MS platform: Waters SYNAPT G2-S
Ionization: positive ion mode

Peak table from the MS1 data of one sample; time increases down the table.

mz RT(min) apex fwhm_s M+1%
197.078 16.13 3.7e2 27 -
395.161 16.15 4.6e2 85 -
305.059 16.15 4.3e2 41 -
688.510 16.15 4.1e2 18 -
440.168 16.15 3.8e2 27 -
332.180 16.15 3.4e2 22 -
237.073 16.15 3.2e2 17 -
158.094 16.15 3.2e2 9 -
638.301 16.15 3.1e2 10 -
815.634 16.17 3.6e2 21 -
238.105 16.17 3.1e2 14 -
667.580 16.17 3.0e2 13 -
400.133 16.17 2.9e2 23 -
352.209 16.19 4.1e2 16 -
395.114 16.19 3.4e2 13 -
347.129 16.19 3.1e2 10 -
283.045 16.21 5.4e2 8 -
631.103 16.21 4.1e2 49 -
324.179 16.21 4.0e2 28 -
279.069 16.21 3.6e2 4 -
615.172 16.22 5.4e2 51 -
221.078 16.22 4.8e2 5 -
529.508 16.22 4.1e2 56 -
363.304 16.22 4.1e2 34 -
374.335 16.22 3.8e2 9 -
210.071 16.24 5.7e2 23 -
324.981 16.24 4.8e2 72 -
253.044 16.24 3.9e2 24 -
637.457 16.24 3.6e2 18 -
180.061 16.24 3.5e2 34 -
378.191 16.24 3.3e2 16 -
332.107 16.24 3.1e2 8 -
212.234 16.26 5.6e2 48 -
209.087 16.26 5.0e2 74 -
363.366 16.26 4.6e2 28 -
232.064 16.26 4.2e2 14 -
324.079 16.26 3.5e2 33 -
181.103 16.26 2.9e2 19 -
333.051 16.27 4.8e2 20 -
417.101 16.27 4.7e2 32 -
289.087 16.27 4.2e2 30 -
139.121 16.27 4.2e2 61 -
693.598 16.27 3.3e2 16 -
689.178 16.27 3.1e2 8 -
265.016 16.27 2.9e2 4 -
373.065 16.29 5.3e2 38 -
571.590 16.29 4.2e2 55 -
178.131 16.29 4.2e2 98 -
474.996 16.29 3.0e2 10 -
817.653 16.31 5.0e2 26 -
330.096 16.31 4.2e2 5 -
210.049 16.31 3.4e2 53 -
277.100 16.31 3.0e2 16 -
273.073 16.31 3.0e2 26 -
267.116 16.31 2.9e2 15 -
424.160 16.31 2.8e2 59 -
658.502 16.33 4.8e2 61 -
198.110 16.33 3.4e2 13 -
240.060 16.34 4.8e2 44 -
505.098 16.34 4.4e2 21 -
347.126 16.34 3.6e2 9 -
578.117 16.34 3.4e2 20 -
286.306 16.34 3.3e2 16 -
707.582 16.34 3.2e2 33 -
422.185 16.34 3.0e2 7 -
430.435 16.34 3.0e2 18 -
285.212 16.34 3.0e2 17 -
272.091 16.36 5.1e2 31 -
152.068 16.36 4.9e2 77 -
190.141 16.36 4.9e2 13 -
379.135 16.36 4.9e2 13 -
280.112 16.36 4.4e2 11 -
291.082 16.36 4.0e2 32 -
328.354 16.36 3.0e2 6 -
192.135 16.36 2.9e2 13 -
417.159 16.36 2.8e2 7 -
316.083 16.38 6.0e2 46 -
253.224 16.38 5.4e2 24 -
345.092 16.38 4.1e2 38 -
327.376 16.38 3.5e2 10 -
308.095 16.38 3.5e2 9 -
490.050 16.38 2.9e2 18 -
227.107 16.39 4.9e2 67 -
332.303 16.39 4.3e2 56 -
843.679 16.39 3.2e2 13 -
267.071 16.39 3.1e2 23 -
139.073 16.42 5.1e2 15 -
286.069 16.42 4.2e2 15 -
357.008 16.42 3.7e2 61 -
615.445 16.42 3.5e2 15 -
470.130 16.42 3.4e2 8 -
228.102 16.42 3.0e2 24 -
353.125 16.44 5.7e2 28 -
692.592 16.44 5.4e2 72 -
296.127 16.44 5.1e2 8 -
335.136 16.44 4.7e2 30 -
389.092 16.44 4.3e2 10 -
407.332 16.44 3.8e2 11 -
158.095 16.44 3.7e2 17 -
526.424 16.44 3.7e2 38 -
764.210 16.44 3.3e2 10 -
371.096 16.44 3.3e2 16 -
253.115 16.46 3.9e2 13 -
242.281 16.46 3.8e2 18 -
354.279 16.46 3.3e2 11 -
421.142 16.47 5.5e2 11 -
283.044 16.47 5.5e2 27 -
703.529 16.47 5.4e2 13 -
297.139 16.47 5.0e2 40 -
430.154 16.47 4.6e2 27 -
337.136 16.47 4.3e2 34 -
163.040 16.47 4.1e2 53 -
275.044 16.47 4.0e2 34 -
297.043 16.47 3.6e2 6 -
265.018 16.47 3.4e2 12 -
520.131 16.47 3.2e2 65 -
324.080 16.47 3.1e2 11 -
430.083 16.49 5.0e2 42 -
764.202 16.49 4.4e2 10 -
209.165 16.49 4.3e2 7 -
667.580 16.49 4.0e2 35 -
429.234 16.49 3.8e2 48 -
346.305 16.49 3.2e2 9 -
432.103 16.49 3.2e2 8 -
725.509 16.49 3.2e2 23 -
577.116 16.51 4.5e2 45 -
332.111 16.51 4.3e2 12 -
633.100 16.51 4.1e2 16 -
147.009 16.51 4.0e2 40 -
505.101 16.51 3.9e2 6 -
249.140 16.51 3.9e2 19 -
417.107 16.51 3.7e2 7 -
415.077 16.51 3.6e2 24 -
360.124 16.51 3.6e2 8 -
345.149 16.51 3.6e2 33 -
229.047 16.51 3.3e2 30 -
311.094 16.51 3.3e2 12 -
199.178 16.51 3.1e2 21 -
139.912 16.51 3.0e2 27 -
352.104 16.53 5.8e2 96 -
261.073 16.53 5.1e2 19 -
494.194 16.53 4.1e2 22 -
387.091 16.53 3.9e2 24 -
258.075 16.53 3.2e2 27 -
206.115 16.53 3.1e2 7 -
372.089 16.54 5.9e2 12 -
260.089 16.54 4.3e2 12 -
324.983 16.54 4.3e2 14 -
708.120 16.54 3.6e2 33 -
492.178 16.54 3.5e2 25 -
644.483 16.54 3.4e2 19 -
502.490 16.56 5.3e2 42 -
276.103 16.56 5.0e2 18 -
389.087 16.56 3.8e2 27 -
710.193 16.56 3.8e2 10 -
681.483 16.56 3.7e2 19 -
214.250 16.56 3.3e2 21 -
414.162 16.56 2.8e2 9 -
217.102 16.58 5.1e2 97 -
360.334 16.58 4.8e2 29 -
209.162 16.58 4.5e2 20 -
682.571 16.58 4.2e2 50 -
409.178 16.58 4.0e2 15 -
374.373 16.58 3.4e2 9 -
294.141 16.58 3.4e2 32 -
618.340 16.58 3.1e2 19 -
371.099 16.58 3.1e2 8 -
831.671 16.58 3.1e2 14 -
232.093 16.59 5.2e2 101 -
571.592 16.59 4.9e2 22 -
230.136 16.59 4.7e2 6 -
544.164 16.59 4.7e2 28 -
307.055 16.59 4.6e2 34 -
283.093 16.59 4.1e2 7 -
371.116 16.59 3.0e2 18 -
185.060 16.61 5.2e2 18 -
408.357 16.61 5.0e2 30 -
277.048 16.61 3.7e2 8 -
389.108 16.61 3.5e2 28 -
253.044 16.61 3.5e2 11 -
238.045 16.61 3.4e2 26 -
291.990 16.61 3.3e2 48 -
431.079 16.61 3.2e2 46 -
343.292 16.61 2.9e2 5 -
417.028 16.63 5.3e2 22 -
166.084 16.63 5.2e2 36 -
313.156 16.63 4.8e2 15 -
379.131 16.63 4.5e2 7 -
474.130 16.63 4.5e2 52 -
570.447 16.63 4.3e2 18 -
395.116 16.63 3.9e2 58 -
319.126 16.63 3.8e2 7 -
623.297 16.63 3.2e2 12 -
378.093 16.63 3.0e2 5 -
377.091 16.65 5.5e2 34 -
277.114 16.65 5.3e2 35 -
294.169 16.65 5.0e2 33 -
351.149 16.65 4.4e2 118 -
349.130 16.65 4.0e2 19 -
556.434 16.65 3.9e2 44 -
402.216 16.65 3.7e2 16 -
212.125 16.65 3.5e2 24 -
432.103 16.65 3.3e2 6 -
746.553 16.65 3.3e2 13 -
838.228 16.65 3.2e2 23 -
354.280 16.65 3.1e2 16 -
664.450 16.65 2.9e2 30 -
387.093 16.66 5.6e2 14 -
346.342 16.66 5.1e2 42 -
324.144 16.66 5.0e2 24 -
347.069 16.66 4.0e2 18 -
368.177 16.66 3.8e2 14 -
329.041 16.66 3.6e2 24 -
593.431 16.66 3.5e2 8 86
360.122 16.66 3.2e2 8 -
332.181 16.66 3.1e2 20 -
124.963 16.66 3.0e2 9 -
183.191 16.66 3.0e2 30 -
415.073 16.66 2.8e2 15 -
393.247 16.69 5.2e2 10 -
310.199 16.69 3.8e2 10 -
348.084 16.69 3.7e2 6 -
361.084 16.69 3.4e2 11 -
306.057 16.69 3.4e2 11 -
430.435 16.69 3.3e2 13 -
329.099 16.69 3.2e2 63 -
829.656 16.69 3.2e2 14 -
690.188 16.69 3.1e2 14 -
286.067 16.69 3.0e2 13 -
417.116 16.69 2.8e2 14 -
371.219 16.73 2.8e2 5 -
637.458 16.74 3.6e2 13 -
403.107 16.74 3.3e2 8 -
540.154 16.74 3.2e2 37 -
308.096 16.76 4.3e2 12 -
210.049 16.76 4.1e2 18 -
352.209 16.76 3.1e2 14 -
174.088 16.76 3.0e2 9 -
505.096 16.78 4.2e2 14 -
312.358 16.79 4.8e2 56 -
327.375 16.79 3.6e2 7 -
267.072 16.79 3.6e2 8 -
489.310 16.79 3.2e2 16 -
457.157 16.81 2.9e2 6 -
158.093 16.81 2.9e2 9 -
446.131 16.83 6.0e2 10 -
230.137 16.83 4.5e2 22 -
261.073 16.83 4.2e2 17 -
707.582 16.83 3.8e2 25 -
492.177 16.83 3.6e2 7 -
286.306 16.83 3.6e2 18 -
404.091 16.85 5.8e2 8 -
782.136 16.85 4.6e2 25 -
387.125 16.85 4.5e2 17 -
354.279 16.85 3.8e2 43 -
283.170 16.85 3.3e2 9 -
300.214 16.85 3.1e2 20 -
395.162 16.86 4.3e2 21 -
802.241 16.86 4.0e2 15 -
417.029 16.86 3.8e2 34 -
361.086 16.86 3.2e2 11 -
277.047 16.86 3.0e2 8 -
310.197 16.88 3.1e2 21 -
114.090 16.88 2.8e2 7 -
297.140 16.90 3.0e2 45 -
144.100 16.91 4.7e2 50 -
361.069 16.91 4.2e2 12 -
351.153 16.91 3.5e2 12 -
644.486 16.91 3.0e2 26 -
639.269 16.91 3.0e2 20 -
165.111 16.91 2.9e2 16 -
224.092 16.93 3.6e2 15 -
312.358 16.96 5.0e2 10 -
838.224 16.96 4.4e2 13 -
703.526 16.96 3.5e2 31 -
692.597 16.96 3.0e2 7 -
297.041 16.98 4.3e2 23 -
332.349 16.98 3.8e2 40 -
417.104 16.98 3.3e2 19 -
272.092 16.98 3.1e2 17 -
147.009 17.00 5.0e2 29 -
577.116 17.00 4.4e2 10 -
277.114 17.01 3.8e2 31 -
275.089 17.01 3.3e2 20 -
305.060 17.03 4.3e2 17 -
472.444 17.05 5.6e2 72 -
494.191 17.05 4.7e2 31 -
526.423 17.05 4.2e2 4 -
209.009 17.05 3.8e2 12 -
283.092 17.05 3.2e2 7 -
614.476 17.06 3.6e2 12 -
124.963 17.06 2.9e2 17 -
417.099 17.08 3.6e2 11 -
430.157 17.08 3.4e2 13 -
199.178 17.08 2.8e2 36 -
802.232 17.10 4.9e2 17 -
343.987 17.10 4.0e2 37 -
209.168 17.10 3.7e2 12 -
416.107 17.10 3.6e2 32 -
529.510 17.12 4.2e2 26 -
333.054 17.12 4.0e2 20 -
540.153 17.13 3.2e2 7 -
365.151 17.13 3.0e2 14 -
615.180 17.13 3.0e2 16 -
374.374 17.13 2.9e2 13 -
387.121 17.15 5.2e2 18 -
667.578 17.15 3.9e2 11 -
349.132 17.15 3.3e2 22 -
267.069 17.15 3.0e2 6 -
212.126 17.17 3.4e2 7 -
230.137 17.17 3.3e2 36 -
324.181 17.17 3.2e2 7 -
764.209 17.17 3.0e2 7 -
154.084 17.18 5.7e2 34 -
837.237 17.18 4.4e2 8 -
394.436 17.18 4.3e2 38 -
659.973 17.18 4.2e2 6 -
725.510 17.18 3.5e2 30 -
332.302 17.20 4.4e2 15 -
352.211 17.20 3.2e2 21 -
430.154 17.20 3.1e2 12 -
209.087 17.23 6.0e2 12 -
615.172 17.23 4.8e2 8 -
272.090 17.23 4.4e2 18 -
242.281 17.23 3.9e2 26 -
421.143 17.23 3.9e2 31 -
172.092 17.23 3.3e2 21 -
474.133 17.23 3.2e2 11 -
361.087 17.23 3.2e2 16 -
387.118 17.23 3.2e2 13 -
584.464 17.23 3.0e2 7 -
308.097 17.26 4.4e2 12 -
792.661 17.26 3.8e2 52 -
430.089 17.26 3.5e2 11 -
658.501 17.26 3.5e2 32 -
373.065 17.26 3.4e2 11 -
148.996 17.26 3.4e2 6 -
129.100 17.28 5.1e2 30 -
703.531 17.28 4.5e2 15 -
520.131 17.28 4.0e2 12 -
651.557 17.28 3.6e2 17 -
288.089 17.28 3.2e2 9 -
403.407 17.28 3.0e2 30 -
164.970 17.28 2.9e2 12 -
252.119 17.30 3.9e2 9 -
373.180 17.30 3.2e2 65 -
445.286 17.30 3.2e2 51 -
306.044 17.30 3.2e2 8 -
354.120 17.30 3.2e2 16 -
357.065 17.32 4.9e2 19 -
371.059 17.32 3.3e2 48 -
474.128 17.33 3.2e2 37 -
489.313 17.33 3.2e2 19 -
365.105 17.35 5.5e2 26 -
424.160 17.35 3.4e2 32 -
531.527 17.35 2.9e2 17 -
422.466 17.37 5.8e2 26 -
381.246 17.37 3.0e2 70 -
419.118 17.38 4.6e2 52 -
360.326 17.38 3.7e2 14 -
822.745 17.38 3.1e2 14 -
152.105 17.38 2.8e2 13 -
363.306 17.40 3.8e2 11 -
379.132 17.40 3.6e2 61 -
297.041 17.40 3.5e2 26 -
402.214 17.40 3.1e2 24 -
690.188 17.40 3.1e2 29 -
391.204 17.42 2.8e2 40 -
275.091 17.44 4.0e2 14 -
512.406 17.44 3.8e2 13 -
614.473 17.44 3.4e2 29 -
468.379 17.45 2.9e2 11 -
282.048 17.47 5.7e2 45 -
352.104 17.47 5.0e2 20 -
703.535 17.47 4.2e2 11 -
457.156 17.47 3.6e2 33 -
417.100 17.47 3.1e2 15 -
375.208 17.47 2.9e2 19 -
429.232 17.47 2.8e2 9 -
170.126 17.50 5.5e2 50 -
253.044 17.50 4.6e2 32 -
417.028 17.50 4.2e2 56 -
348.084 17.50 4.2e2 23 -
793.667 17.50 3.4e2 12 -
158.094 17.50 3.3e2 32 -
275.045 17.50 3.0e2 43 -
416.106 17.50 2.8e2 11 -
343.010 17.52 3.4e2 23 -
817.645 17.52 3.1e2 8 -
165.111 17.52 2.9e2 38 -
374.373 17.52 2.9e2 12 -
492.177 17.53 5.7e2 32 -
361.084 17.53 4.1e2 9 -
326.964 17.53 3.7e2 9 -
520.129 17.53 3.5e2 16 -
470.129 17.53 3.3e2 14 -
405.100 17.53 3.1e2 12 -
407.331 17.53 3.1e2 16 -
310.196 17.53 2.9e2 14 -
209.168 17.55 6.0e2 9 -
